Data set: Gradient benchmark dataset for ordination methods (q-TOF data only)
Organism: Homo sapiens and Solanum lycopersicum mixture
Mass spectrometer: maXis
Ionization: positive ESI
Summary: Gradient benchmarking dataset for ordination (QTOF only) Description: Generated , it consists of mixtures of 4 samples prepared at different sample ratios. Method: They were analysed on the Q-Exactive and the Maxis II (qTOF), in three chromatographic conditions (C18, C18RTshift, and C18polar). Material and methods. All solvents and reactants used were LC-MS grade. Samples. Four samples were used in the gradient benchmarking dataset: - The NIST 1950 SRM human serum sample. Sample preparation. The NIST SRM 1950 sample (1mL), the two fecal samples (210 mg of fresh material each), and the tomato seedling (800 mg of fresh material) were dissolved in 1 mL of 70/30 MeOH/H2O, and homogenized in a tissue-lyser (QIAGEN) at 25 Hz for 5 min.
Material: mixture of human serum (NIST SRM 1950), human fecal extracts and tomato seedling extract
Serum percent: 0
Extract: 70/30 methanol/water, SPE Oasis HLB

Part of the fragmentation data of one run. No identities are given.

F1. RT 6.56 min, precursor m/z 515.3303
<mz>353.2682 335.2574 279.2321 262.2249 261.2227 243.2124 187.1502 177.1652 175.1495 173.1352 163.1503 161.1338 159.1184 149.1336 147.1171 145.1021 135.1182 133.1023 131.0866 123.1182 121.1020 119.0861 117.0725 109.1016 107.0865 105.0706 95.0869 93.0712</mz>
<ab>7.7 19.0 5.8 16.7 100.0 28.6 15.4 5.2 8.9 17.9 14.8 14.9 14.2 20.8 10.4 13.6 27.1 10.1 12.4 10.4 24.5 6.9 6.0 21.8 16.6 10.1 15.3 7.9</ab>

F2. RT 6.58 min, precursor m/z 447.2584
<mz>337.2617 336.2601 335.2591 262.2264 261.2237 243.2111 236.1519 187.0382 169.0266 161.1315 159.1194 150.1373 149.1330 147.1184 135.1188 133.0989 131.0856 121.1030 119.0895 117.0691 113.0014 109.1037 108.0928 107.0865 105.0714 95.0863 93.0720 91.0562</mz>
<ab>5.1 19.0 100.0 5.7 12.2 8.1 5.2 11.5 9.6 7.2 7.9 5.2 8.7 16.4 9.0 8.5 11.1 9.8 7.8 5.2 77.8 19.8 7.4 13.0 10.3 32.0 14.1 10.6</ab>

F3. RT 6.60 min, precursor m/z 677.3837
<mz>515.3209 350.2401 349.2358</mz>
<ab>20.1 22.4 100.0</ab>

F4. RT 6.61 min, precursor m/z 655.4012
<mz>331.2856 314.2782 313.2747 257.2505 240.2425 239.2389 109.1036</mz>
<ab>8.4 17.7 100.0 9.3 10.2 59.1 4.6</ab>

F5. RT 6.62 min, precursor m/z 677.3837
<mz>516.3231 515.3197 351.2415 350.2402 349.2354</mz>
<ab>9.8 31.6 4.3 22.1 100.0</ab>

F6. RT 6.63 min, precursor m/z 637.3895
<mz>596.2371 595.2599 457.3126 438.7175 341.2616 314.2776 313.2750 311.1255 300.9972 293.2118 257.2550 239.2378 201.0720 184.0738 183.0667 159.0652 151.0785 145.0491 139.1535 137.0636 136.0773 127.0412 107.0942 103.0406 97.0307 91.0436 91.0287 85.0284</mz>
<ab>6.0 7.1 6.4 5.7 8.4 36.8 100.0 6.3 4.7 5.4 13.4 19.7 5.0 5.3 8.3 4.8 4.5 17.9 4.4 5.3 4.6 4.9 5.2 5.1 13.1 6.4 5.7 6.1</ab>

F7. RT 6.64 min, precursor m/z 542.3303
<mz>485.2499 484.2513 483.2479 337.2753 184.0742 146.9841 104.1079</mz>
<ab>5.1 15.6 100.0 15.3 7.9 36.8 33.8</ab>

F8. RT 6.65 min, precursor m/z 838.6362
<mz>836.6713 835.5086 835.4525 822.6351 821.5952 820.5875 697.4909 601.2781 598.4455 595.2678 349.1830 307.2255 285.2675 275.2039 273.2169 261.2235 256.2213 255.2113 184.0678 173.1361 165.0851 161.1334 149.1371 147.1163 109.1023</mz>
<ab>100.0 11.9 13.6 11.8 11.5 12.9 15.8 11.5 21.4 11.8 11.0 19.3 11.2 19.5 11.9 17.1 13.8 85.5 13.6 13.7 11.2 37.3 19.0 14.9 13.7</ab>

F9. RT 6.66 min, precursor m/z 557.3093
<mz>314.2780 313.2741 257.2484 240.2415 239.2386 221.2279 191.0020 123.1186 109.1031 95.0867</mz>
<ab>21.3 100.0 16.6 9.7 59.0 5.1 4.2 6.5 12.5 11.2</ab>

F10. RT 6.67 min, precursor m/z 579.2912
<mz>579.2870 395.2766 354.2683 353.2664 341.0543 249.0047 230.9929 149.0227</mz>
<ab>7.0 4.1 20.5 100.0 8.1 15.8 8.2 4.9</ab>

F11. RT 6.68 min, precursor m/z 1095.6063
<mz>541.2895 540.2913 539.2886 313.2741 239.2386 191.0015</mz>
<ab>7.0 25.0 100.0 9.9 26.8 5.6</ab>

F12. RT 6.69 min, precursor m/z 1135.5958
<mz>581.2841 580.2838 579.2808 354.2704 353.2660</mz>
<ab>7.7 26.3 100.0 17.8 93.8</ab>

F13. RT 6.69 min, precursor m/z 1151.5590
<mz>614.2617 613.2575 597.2479 596.2478 595.2453</mz>
<ab>4.2 17.0 10.9 26.3 100.0</ab>

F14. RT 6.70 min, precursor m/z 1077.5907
<mz>541.2917 540.2896 539.2871 539.1845 520.3373 313.2737 240.2436 239.2367 191.0039 184.0771</mz>
<ab>8.6 28.0 100.0 4.3 17.6 21.8 6.2 24.5 5.4 4.9</ab>

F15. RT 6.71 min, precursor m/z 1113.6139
<mz>540.2944 539.2838 332.2885 331.2838 314.2799 313.2744 240.2414 239.2367</mz>
<ab>5.3 9.5 5.5 39.4 13.6 100.0 11.0 63.2</ab>

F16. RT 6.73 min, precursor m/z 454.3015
<mz>335.2526 314.2774 313.2737 282.2747 258.2502 257.2490 240.2366 201.1678 189.1656 189.1292 187.1528 175.1513 175.1162 168.1159 167.1472 160.1274 155.0094 145.1029 133.1008 121.1043 109.1008 109.0656 105.0698 98.9878 95.0869</mz>
<ab>5.2 15.6 100.0 10.2 4.7 16.0 5.3 8.4 9.9 5.7 6.4 6.2 5.4 6.0 4.6 5.3 18.5 5.4 7.9 6.0 6.4 5.3 5.3 7.9 17.0</ab>

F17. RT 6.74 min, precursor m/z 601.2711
<mz>601.2637 599.2480 558.0045 340.2909 339.2909 317.0637 286.9656 270.9871 265.2513 155.0127 145.1008 107.0898 98.9842 97.1037</mz>
<ab>100.0 4.2 3.3 15.9 66.4 3.3 2.9 4.8 2.9 17.7 2.8 2.9 3.2 4.6</ab>

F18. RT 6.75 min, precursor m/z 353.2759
<mz>262.2284 261.2234 243.2154 187.1501 173.1348 163.1490 161.1331 160.1275 159.1185 149.1331 148.1246 147.1210 145.1023 135.1182 133.1005 131.0885 123.1190 121.1032 119.0874 117.0730 110.1073 109.1021 107.0869 105.0723 95.0869 93.0714 91.0547 81.0714</mz>
<ab>14.2 97.5 30.8 27.9 45.6 32.0 13.5 9.4 28.0 72.6 9.7 20.7 29.0 50.7 20.5 41.0 15.8 55.9 16.8 9.6 9.4 43.8 100.0 61.7 54.7 53.2 22.2 24.8</ab>

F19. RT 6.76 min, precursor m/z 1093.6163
<mz>541.2898 540.2905 539.2893 538.3061 537.3041 313.2730 257.2488 239.2373 209.0128 191.0028</mz>
<ab>5.7 16.2 100.0 25.3 89.8 10.3 4.9 28.2 4.5 5.9</ab>

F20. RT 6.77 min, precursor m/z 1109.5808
<mz>1109.5789 614.2660 613.2623 597.2532 596.2494 595.2450 539.2875 339.2881 331.2845 313.2771 239.2366</mz>
<ab>11.0 4.6 12.8 9.1 21.2 100.0 4.1 4.0 8.7 19.6 11.5</ab>

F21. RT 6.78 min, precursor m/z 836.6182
<mz>836.6075 834.5092 834.4706 833.4832 820.5994 819.5744 818.5985 595.2498 560.9673 486.3324 431.2480 423.2701 335.2610 271.2096 261.2200 254.2010 253.1952 253.1564 173.1277 157.0991 147.1193 123.1194 121.1024 114.0923 79.0554</mz>
<ab>100.0 3.0 2.8 3.1 2.4 2.5 4.7 5.6 2.0 2.1 2.1 2.3 3.3 2.9 4.1 8.9 18.7 2.6 3.9 3.7 5.5 4.1 2.6 8.4 2.3</ab>

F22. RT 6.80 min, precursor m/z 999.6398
<mz>481.2943 455.3153 453.2980 451.2820 439.3199 438.3088 437.3051 435.2906 409.3103 393.3160 392.3042 391.3020 247.1707 235.1337 219.1405 215.1432 203.1797 203.1468 201.1654 199.1495 191.1803 191.1481 189.1669 189.1295 187.1470 185.1335 175.1495 173.1333</mz>
<ab>47.4 23.3 23.7 12.2 26.3 26.4 100.0 27.0 28.3 19.9 12.0 32.2 16.9 81.0 13.7 15.4 44.8 29.8 69.6 14.3 57.8 23.4 22.7 17.3 46.1 17.4 23.1 22.9</ab>

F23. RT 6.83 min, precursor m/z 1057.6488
<mz>1055.4810 940.5920 827.3686 622.0122 595.2457 541.3163 540.2938 481.2964 473.2924 249.1417 187.1457 184.0742</mz>
<ab>55.5 48.2 48.8 57.3 100.0 62.2 49.4 48.2 56.1 62.2 64.6 71.3</ab>

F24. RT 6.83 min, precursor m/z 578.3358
<mz>395.2622 354.2764 353.2679 341.0497 339.2807 333.2382 313.2722 249.0009 230.9954 155.0088 149.0229 98.9825</mz>
<ab>5.5 23.5 100.0 6.2 4.3 5.7 4.3 11.0 8.8 4.8 6.3 4.4</ab>

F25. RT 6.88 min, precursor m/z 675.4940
<mz>350.2390 349.2347</mz>
<ab>19.3 100.0</ab>

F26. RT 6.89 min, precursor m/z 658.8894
<mz>658.8804 650.3720 649.8690 622.0339 587.3085 479.1348 417.3551 416.3564 347.6698 347.1764 335.1874 334.2081 333.2020 314.2773 313.2752 257.2478 255.2112 240.2438 239.2382 162.1357 161.1339 147.1155 145.1028 135.1177 126.1297 121.1037 114.0921 109.1017</mz>
<ab>100.0 9.7 11.1 10.0 6.7 6.6 8.3 24.7 3.8 7.1 4.6 7.0 23.0 16.2 33.8 4.1 10.0 7.5 22.6 3.9 14.3 4.6 4.1 5.0 6.8 4.8 5.0 7.5</ab>

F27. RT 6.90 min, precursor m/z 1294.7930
<mz>1294.7740 1277.7567 1162.7291 840.6348 839.6210 838.6206 695.4875 677.3728 423.2776 417.3585 416.3506 405.2646 399.3455 398.3434 387.2532 369.2396 349.2346 313.2718 273.2222 271.2103 261.2216 256.2174 255.2106 161.1245 145.0493 144.1422 133.0683 127.0385</mz>
<ab>100.0 1.0 1.6 1.2 3.2 4.2 1.0 0.9 3.0 3.5 13.4 2.9 1.3 8.2 2.4 2.0 0.9 0.8 3.0 1.0 3.5 1.2 5.8 0.9 2.9 1.5 0.8 1.0</ab>

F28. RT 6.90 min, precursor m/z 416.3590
<mz>399.3444 398.3382 274.2244 273.2226 261.2143 256.2065 255.2116 215.1842 201.1702 199.1435 185.1345 175.1495 173.1347 163.1101 161.1347 149.1351 147.1199 135.1164 135.0805 133.1075 126.1298 124.1149 121.0950 119.0885 114.0943 109.1029 107.0844 81.0724</mz>
<ab>22.2 56.2 22.0 100.0 9.5 10.6 80.4 9.4 6.3 11.5 9.3 6.6 8.9 9.8 96.2 9.0 14.8 13.6 8.5 6.1 14.6 11.6 6.2 17.4 14.7 9.7 8.1 7.0</ab>

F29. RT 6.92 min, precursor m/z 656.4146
<mz>650.3663 649.8659 479.1428 417.3569 416.3539 387.2614 365.1393 349.1628 332.1675 314.2694 313.2752 273.2204 255.2151 240.2446 239.2381 239.2126 169.1064 161.1388 159.1163 149.1391 145.0536 126.1298 121.1004 114.0909 109.1041 109.0669 107.0863 95.0864</mz>
<ab>14.4 12.5 26.2 21.0 100.0 10.9 11.5 18.5 14.0 27.8 65.7 19.4 28.0 18.7 48.9 17.7 16.8 35.0 15.3 17.6 21.4 16.2 13.6 23.9 13.7 10.6 19.8 33.2</ab>

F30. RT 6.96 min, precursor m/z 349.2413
<mz>311.1476 309.1680 307.1510 306.1846 259.1250 188.1378 177.0092 149.1013 140.0017 134.9968 117.9920 116.9882 98.9747 95.0875 92.0585</mz>
<ab>36.3 35.9 67.3 64.6 34.5 39.0 48.4 35.0 35.9 100.0 55.2 76.3 70.9 47.1 39.9</ab>
